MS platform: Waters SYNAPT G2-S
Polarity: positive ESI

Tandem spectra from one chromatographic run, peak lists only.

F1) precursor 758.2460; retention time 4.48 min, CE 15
mz;int
147.0589;290
207.0247;259
221.0800;446
281.0479;999
282.0494;587
341.0186;687
342.0208;332
356.0716;287
429.0982;179
758.2371;333

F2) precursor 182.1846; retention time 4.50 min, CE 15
mz;int
82.9903;390
137.0984;250
153.1074;297
182.1818;999

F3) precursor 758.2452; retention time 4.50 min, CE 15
mz;int
147.0590;263
221.0795;260
266.9957;135
281.0496;999
282.0494;269
326.9678;212
341.0181;410
415.0468;146
429.0974;142
758.2451;297

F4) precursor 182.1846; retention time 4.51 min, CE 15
mz;int
55.0465;117
100.1043;999
100.1080;289
101.9426;216
125.1027;239
143.1012;140
182.1847;783

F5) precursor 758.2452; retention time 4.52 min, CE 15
mz;int
147.0593;224
207.0271;275
221.0810;224
281.0494;999
282.0491;347
341.0186;559
355.0728;199
415.0407;215
429.0912;365
758.2479;361

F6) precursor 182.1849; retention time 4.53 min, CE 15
mz;int
98.0561;347
98.9689;391
99.0370;212
100.1050;156
147.0815;224
155.1120;246
182.1866;999

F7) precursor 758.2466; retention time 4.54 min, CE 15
mz;int
147.0582;225
221.0799;297
281.0494;999
281.0555;241
341.0189;917
355.0693;238
415.0407;228
429.0903;220
503.1139;234
758.2501;433

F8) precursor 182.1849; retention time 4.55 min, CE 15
mz;int
83.0774;999
96.0629;370
98.9677;180
100.1072;320
123.0187;197
172.0038;150
173.9041;300
179.0080;180

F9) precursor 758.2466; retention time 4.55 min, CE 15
mz;int
147.0586;208
281.0492;999
282.0514;304
283.0489;315
326.9662;177
341.0215;248
355.0710;173
415.0393;223
429.0920;242
758.2510;342

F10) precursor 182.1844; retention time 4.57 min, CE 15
mz;int
97.0576;375
98.0522;500
100.1039;406
182.1855;999

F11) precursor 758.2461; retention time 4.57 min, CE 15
mz;int
107.9118;133
147.0596;242
221.0800;157
281.0488;999
282.0515;288
341.0183;301
342.0195;176
355.0723;251
415.0400;129
758.2452;230

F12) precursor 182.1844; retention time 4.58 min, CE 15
mz;int
83.0784;514
98.9682;190
100.1051;346
182.1837;999

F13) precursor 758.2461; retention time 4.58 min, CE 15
mz;int
147.0577;177
207.0280;164
221.0800;206
266.9956;154
281.0492;999
341.0198;278
415.0396;126
430.0920;135
503.1211;150
758.2449;284

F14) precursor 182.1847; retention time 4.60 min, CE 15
mz;int
83.0772;999
99.0358;819
110.0045;279
112.9703;606
165.0689;246
182.1817;262

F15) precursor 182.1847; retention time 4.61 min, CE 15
mz;int
83.0803;619
84.0825;373
88.9397;105
95.0520;120
100.1038;173
125.0697;93
137.1021;120
141.0952;153
182.1843;999

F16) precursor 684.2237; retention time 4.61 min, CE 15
mz;int
147.0584;356
207.0297;310
221.0819;555
266.9938;380
341.0184;999
342.0178;603
355.0704;431
400.9847;302
429.0943;950
684.2243;809

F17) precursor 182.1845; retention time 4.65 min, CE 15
mz;int
83.0764;306
96.9300;202
98.9656;191
100.1041;468
139.0912;159
182.1855;999

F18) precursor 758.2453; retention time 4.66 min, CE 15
mz;int
207.0277;376
221.0788;396
281.0493;999
282.0480;234
283.0484;185
341.0180;679
355.0731;224
416.0385;173
503.1146;307
758.2445;286

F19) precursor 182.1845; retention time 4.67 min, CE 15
mz;int
83.0760;534
98.9662;999
100.1024;522
164.0880;295
165.0974;624
175.8350;216
178.1989;250
182.1842;760

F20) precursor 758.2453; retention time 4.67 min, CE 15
mz;int
221.0795;300
281.0494;999
282.0495;369
283.0469;177
326.9662;223
341.0211;412
342.0179;212
415.0408;172
503.1202;166
758.2448;255

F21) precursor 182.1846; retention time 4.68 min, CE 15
mz;int
100.1033;274
106.0609;225
123.0875;120
143.0203;204
182.1850;999

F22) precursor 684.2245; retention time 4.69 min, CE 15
mz;int
147.0593;266
207.0277;451
221.0793;253
281.0510;305
341.0175;999
355.0668;288
429.0959;526
430.0950;208
431.0917;229
684.2262;322

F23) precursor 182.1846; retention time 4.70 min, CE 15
mz;int
81.0394;384
83.0773;204
100.1048;215
102.0053;170
107.0530;192
122.0510;235
137.1020;271
165.0918;158
182.1810;487
182.1848;999

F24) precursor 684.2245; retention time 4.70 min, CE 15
mz;int
147.0581;170
207.0277;165
222.0814;151
266.9979;179
341.0172;999
342.0204;235
355.0729;331
429.0932;446
430.0983;172
684.2192;201

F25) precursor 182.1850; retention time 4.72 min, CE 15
mz;int
54.9776;119
78.9064;999
79.9001;168
100.1039;175
103.0457;60
123.0745;130
124.0147;119
182.1855;357

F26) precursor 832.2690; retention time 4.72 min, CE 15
mz;int
207.0277;173
266.9955;324
281.0508;728
283.0475;235
326.9668;150
341.0197;292
355.0724;999
356.0718;412
429.0970;157
832.2724;309

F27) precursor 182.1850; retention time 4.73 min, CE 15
mz;int
100.1058;890
122.0920;356
127.1006;454
136.0448;509
182.1888;999

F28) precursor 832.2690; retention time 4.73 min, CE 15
mz;int
73.0393;175
207.0314;234
221.0784;422
222.0811;332
266.9978;215
281.0488;870
341.0185;255
355.0713;999
356.0711;212
832.2682;439

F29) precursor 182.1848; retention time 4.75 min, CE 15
mz;int
98.9681;999
100.1039;384
124.0629;615
154.1070;615
157.0838;871
182.1861;384

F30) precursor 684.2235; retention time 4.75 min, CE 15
mz;int
147.0584;266
207.0283;431
221.0790;317
281.0509;289
341.0192;999
342.0184;287
355.0695;432
429.0937;518
430.0976;326
684.2168;377

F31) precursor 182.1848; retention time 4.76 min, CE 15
mz;int
98.0531;139
100.1028;108
139.0930;116
182.1846;999

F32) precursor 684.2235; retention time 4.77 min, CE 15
mz;int
207.0285;282
221.0830;284
281.0506;202
324.9841;185
341.0196;999
342.0162;198
355.0721;410
429.0955;303
430.0927;243
684.2194;290

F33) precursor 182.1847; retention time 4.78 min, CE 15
mz;int
60.3592;59
98.0545;79
182.1867;999

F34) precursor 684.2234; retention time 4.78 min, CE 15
mz;int
147.0628;315
207.0266;448
207.0326;236
221.0805;538
281.0490;239
341.0193;999
342.0177;245
355.0689;399
429.0956;677
684.2254;686

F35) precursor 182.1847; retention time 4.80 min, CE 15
mz;int
83.0783;228
182.1848;999

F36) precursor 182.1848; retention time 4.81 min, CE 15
mz;int
96.0605;216
100.1039;325
105.0242;224
137.1046;402
182.1824;999

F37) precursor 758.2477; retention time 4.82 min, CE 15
mz;int
207.0273;217
221.0806;230
281.0491;999
282.0539;204
341.0202;317
355.0719;210
415.0409;235
429.0923;194
503.1162;200
758.2431;391

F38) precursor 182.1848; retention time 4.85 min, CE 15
mz;int
63.9007;475
83.0787;238
96.0755;340
100.1063;818
144.0768;250
153.0635;250
165.0946;999
166.0960;619
171.1671;182
182.1861;420

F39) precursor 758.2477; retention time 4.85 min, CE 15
mz;int
147.0588;169
207.0269;164
221.0788;205
281.0485;999
282.0502;298
341.0197;322
342.0187;123
355.0727;195
429.0959;223
758.2425;145

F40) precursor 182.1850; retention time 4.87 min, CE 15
mz;int
83.0566;107
83.0775;261
84.9877;98
100.1057;146
106.0579;93
122.9729;151
124.0816;107
137.0996;138
139.0470;231
182.1851;999

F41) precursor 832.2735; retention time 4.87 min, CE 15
mz;int
147.0590;279
207.0274;254
221.0789;454
266.9967;323
281.0497;999
341.0147;272
355.0665;644
355.0750;894
357.0711;374
832.2799;409

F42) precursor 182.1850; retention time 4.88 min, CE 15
mz;int
56.0498;124
82.9927;129
83.0799;268
98.0523;124
100.1041;529
165.0967;202
170.0801;209
182.1881;999

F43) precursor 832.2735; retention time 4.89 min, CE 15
mz;int
147.0580;216
221.0827;203
266.9970;212
281.0481;796
282.0500;200
341.0161;170
355.0711;999
356.0726;380
503.1177;197
832.2702;482

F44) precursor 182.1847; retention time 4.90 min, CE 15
mz;int
83.0783;260
93.0236;514
98.9660;141
173.2154;106
182.1833;999

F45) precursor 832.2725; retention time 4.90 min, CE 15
mz;int
207.0261;201
221.0802;404
223.0788;126
266.9979;332
281.0498;687
282.0467;240
355.0712;999
356.0712;286
357.0668;153
832.2674;640

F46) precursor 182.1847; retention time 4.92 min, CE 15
mz;int
83.0800;122
96.0695;245
114.0957;152
125.0158;113
141.0952;108
182.1850;999

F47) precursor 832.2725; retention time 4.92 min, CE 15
mz;int
147.0605;154
207.0286;151
221.0792;245
266.9969;259
281.0496;576
341.0173;202
355.0712;999
356.0741;338
357.0747;275
832.2689;227

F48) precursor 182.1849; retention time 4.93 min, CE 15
mz;int
83.0763;174
100.1031;752
157.0970;205
166.1367;156
182.1844;999

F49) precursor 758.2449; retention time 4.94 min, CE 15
mz;int
147.0612;197
207.0258;148
221.0788;321
281.0485;999
282.0477;312
326.9648;198
341.0203;302
415.0416;329
429.0963;222
758.2482;385

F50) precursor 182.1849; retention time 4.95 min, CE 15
mz;int
83.0797;207
98.9672;97
150.0849;116
182.1843;999

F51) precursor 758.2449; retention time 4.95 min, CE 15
mz;int
147.0599;179
207.0285;261
221.0796;345
281.0500;999
282.0496;257
341.0211;504
342.0184;156
415.0417;185
429.0933;193
758.2448;276

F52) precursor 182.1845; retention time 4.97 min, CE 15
mz;int
55.0457;133
113.8927;185
138.0590;496
182.1848;999

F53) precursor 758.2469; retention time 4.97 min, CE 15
mz;int
147.0605;195
221.0795;255
281.0508;999
282.0498;241
283.0497;144
341.0182;372
342.0216;190
355.0663;174
429.0929;203
758.2444;433

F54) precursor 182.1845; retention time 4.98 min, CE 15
mz;int
98.9646;179
101.5251;71
155.0548;311
182.1870;999

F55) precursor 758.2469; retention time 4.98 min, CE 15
mz;int
147.0590;174
207.0260;137
221.0796;193
281.0497;999
282.0502;255
283.0482;140
326.9665;135
341.0176;312
415.0450;133
758.2427;282

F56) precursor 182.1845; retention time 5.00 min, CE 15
mz;int
100.2549;313
114.4694;339
182.1837;999

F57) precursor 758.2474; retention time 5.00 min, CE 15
mz;int
147.0574;180
207.0279;154
221.0816;136
281.0490;999
282.0482;285
341.0184;310
355.0739;173
415.0417;197
503.1174;295
758.2463;439

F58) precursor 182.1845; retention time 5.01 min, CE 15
mz;int
100.1061;867
129.0374;350
137.0996;618
153.1088;500
165.0998;279
182.1822;999

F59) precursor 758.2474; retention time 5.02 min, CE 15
mz;int
147.0590;134
221.0789;218
281.0490;999
282.0504;237
326.9689;135
341.0170;305
355.0712;236
415.0376;123
503.1179;120
758.2458;234

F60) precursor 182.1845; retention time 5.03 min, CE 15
mz;int
166.1492;154
167.0776;224
174.1575;405
182.1841;999

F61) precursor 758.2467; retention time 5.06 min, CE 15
mz;int
221.0782;111
281.0482;999
282.0502;188
283.0479;123
341.0182;193
355.0736;207
429.0961;124
503.1141;120
758.2416;187
758.2542;189

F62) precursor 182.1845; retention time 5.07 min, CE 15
mz;int
71.0787;68
98.9689;107
100.1016;97
156.0851;162
182.1850;999

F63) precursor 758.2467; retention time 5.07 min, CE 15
mz;int
221.0783;323
281.0489;999
282.0493;369
326.9662;229
341.0197;399
342.0197;213
355.0716;197
415.0381;196
429.0937;248
758.2455;484

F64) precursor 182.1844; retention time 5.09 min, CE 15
mz;int
83.0787;169
98.9666;95
101.1078;77
134.0061;73
138.0996;125
182.1855;999

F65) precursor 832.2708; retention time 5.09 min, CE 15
mz;int
207.0296;236
221.0796;471
266.9943;374
281.0506;702
282.0506;199
341.0200;245
355.0713;999
356.0703;324
400.9901;214
832.2659;281

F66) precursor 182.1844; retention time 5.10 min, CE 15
mz;int
99.9923;161
100.1032;309
137.1008;98
182.1828;999

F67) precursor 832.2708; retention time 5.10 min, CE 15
mz;int
207.0271;264
221.0802;293
266.9966;347
281.0482;825
283.0476;163
355.0714;999
355.0778;323
356.0761;156
357.0729;169
832.2697;442

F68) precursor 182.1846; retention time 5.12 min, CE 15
mz;int
83.0762;86
100.1016;92
110.0645;66
128.0435;140
137.0996;70
152.9957;114
153.1088;101
182.1850;999

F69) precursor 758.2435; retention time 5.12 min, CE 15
mz;int
221.0781;409
281.0493;999
282.0467;175
283.0481;132
341.0198;499
342.0167;237
355.0698;223
356.0690;124
429.0937;209
758.2465;430

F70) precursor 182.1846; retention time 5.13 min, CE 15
mz;int
83.0762;151
140.0488;177
140.1092;90
182.1848;999

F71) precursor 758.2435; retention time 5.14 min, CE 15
mz;int
147.0591;180
221.0798;371
281.0485;999
282.0508;258
326.9632;172
341.0188;598
355.0712;185
429.0932;140
503.1152;175
758.2455;426

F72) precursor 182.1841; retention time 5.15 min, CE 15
mz;int
100.1016;257
102.9591;139
126.0652;287
137.1010;188
153.1065;218
165.0999;237
182.1814;999

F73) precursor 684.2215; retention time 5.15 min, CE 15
mz;int
147.0583;225
221.0781;299
281.0466;260
341.0163;999
342.0195;352
343.0148;204
355.0696;230
429.0931;627
430.0963;198
431.0917;197

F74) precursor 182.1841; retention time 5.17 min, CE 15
mz;int
84.0818;300
85.0825;490
94.0619;190
125.0757;480
165.0972;280
166.9787;320
182.1861;999

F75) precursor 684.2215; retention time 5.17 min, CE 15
mz;int
73.0391;257
207.0278;319
221.0779;225
266.9937;407
281.0506;230
324.9890;219
341.0189;999
342.0179;361
429.0942;629
684.2225;528

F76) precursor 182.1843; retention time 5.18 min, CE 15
mz;int
83.0782;402
84.0817;359
98.9680;350
99.0596;612
100.1038;131
106.0571;280
110.0533;376
122.9758;184
182.1815;999

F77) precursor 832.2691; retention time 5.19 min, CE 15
mz;int
221.0812;442
266.9955;258
281.0455;357
281.0511;360
341.0195;204
342.0190;195
355.0712;999
356.0702;330
832.2580;251
832.2747;217

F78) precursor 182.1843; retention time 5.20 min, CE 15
mz;int
83.0783;201
110.0649;128
165.0973;162
166.0947;208
182.1806;600
182.1869;999

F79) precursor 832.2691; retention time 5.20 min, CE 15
mz;int
207.0286;235
221.0793;413
266.9960;506
281.0499;940
283.0472;243
326.9681;214
355.0667;999
355.0739;971
356.0715;209
832.2714;813

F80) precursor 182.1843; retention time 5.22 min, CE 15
mz;int
83.0204;161
109.0451;234
124.0191;139
144.0735;168
152.0561;175
157.7981;124
182.1860;999

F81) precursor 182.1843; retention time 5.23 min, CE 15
mz;int
83.0782;364
98.9678;345
100.1030;273
105.0623;290
166.1138;818
182.1821;999

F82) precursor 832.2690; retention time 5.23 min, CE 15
mz;int
207.0271;204
221.0797;644
266.9943;219
281.0458;331
281.0531;197
282.0465;175
341.0209;367
355.0717;999
356.0712;385
832.2717;535

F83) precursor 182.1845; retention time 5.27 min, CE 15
mz;int
83.0783;90
84.0835;97
99.9714;228
100.1044;114
165.0973;72
170.0774;83
182.1860;999

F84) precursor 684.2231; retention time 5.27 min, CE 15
mz;int
207.0286;278
221.0784;427
266.9986;347
341.0179;999
342.0206;400
343.0193;253
355.0676;323
355.0746;246
429.0939;739
684.2236;277

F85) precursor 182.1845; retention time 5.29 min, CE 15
mz;int
79.0460;187
81.0253;175
102.9604;90
127.0439;120
137.0998;205
171.0692;96
182.1852;999

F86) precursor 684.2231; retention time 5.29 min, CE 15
mz;int
207.0260;341
266.9945;284
281.0471;398
341.0185;999
342.0183;203
355.0697;316
356.0704;132
429.0940;783
430.0891;152
684.2229;489

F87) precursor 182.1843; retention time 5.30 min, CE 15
mz;int
55.0476;203
56.0426;571
98.9691;346
137.1021;225
182.1838;999

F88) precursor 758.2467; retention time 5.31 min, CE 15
mz;int
207.0270;422
221.0804;494
281.0455;427
281.0507;999
283.0446;383
326.9665;325
341.0191;524
429.0926;309
503.1166;396
758.2469;810

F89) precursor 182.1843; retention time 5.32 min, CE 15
mz;int
55.0468;407
100.1041;178
102.9603;178
124.0221;109
182.1832;999

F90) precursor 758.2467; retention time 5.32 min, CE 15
mz;int
147.0583;172
221.0802;261
281.0480;999
282.0511;230
341.0195;394
342.0191;124
415.0469;108
429.0951;170
503.1147;121
758.2482;477

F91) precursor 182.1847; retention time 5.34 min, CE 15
mz;int
83.0770;851
98.9681;703
100.1060;660
101.1080;814
149.9798;999
182.1861;851

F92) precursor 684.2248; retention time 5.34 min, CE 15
mz;int
207.0267;271
221.0801;488
266.9966;218
281.0494;219
324.9872;332
341.0184;999
342.0197;361
343.0130;321
429.0929;313
431.0940;223

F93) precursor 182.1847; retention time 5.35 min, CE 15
mz;int
99.0477;120
137.1009;76
153.1081;131
155.1084;229
182.1833;999

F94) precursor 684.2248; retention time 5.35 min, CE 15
mz;int
73.0389;265
147.0602;287
207.0274;448
221.0812;442
341.0194;999
355.0703;346
429.0952;669
430.0949;338
431.0931;317
684.2245;476

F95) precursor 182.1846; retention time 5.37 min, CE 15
mz;int
83.0763;323
95.0518;177
98.0610;261
100.1052;131
108.0761;400
136.1024;131
165.1357;115
182.1833;999

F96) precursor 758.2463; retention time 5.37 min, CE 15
mz;int
207.0275;217
221.0797;351
281.0486;999
282.0469;247
282.0541;290
341.0184;535
355.0709;247
415.0408;300
503.1243;175
758.2448;359

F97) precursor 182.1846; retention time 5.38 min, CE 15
mz;int
83.0799;160
138.0938;207
140.0636;179
141.0458;188
182.1817;999

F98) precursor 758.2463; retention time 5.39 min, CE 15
mz;int
147.0582;214
221.0794;249
281.0504;999
282.0488;208
326.9656;132
341.0205;377
355.0728;208
415.0410;175
503.1170;342
758.2457;329

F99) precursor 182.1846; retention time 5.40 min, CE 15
mz;int
71.0530;223
72.0736;234
78.0254;705
83.0783;313
99.9706;458
100.1025;400
122.9727;176
142.1180;388
148.0964;999
182.1870;705

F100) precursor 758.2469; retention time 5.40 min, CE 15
mz;int
147.0601;169
221.0797;183
266.9960;139
281.0491;999
282.0497;308
341.0203;378
343.0172;121
355.0702;147
504.1140;134
758.2459;250
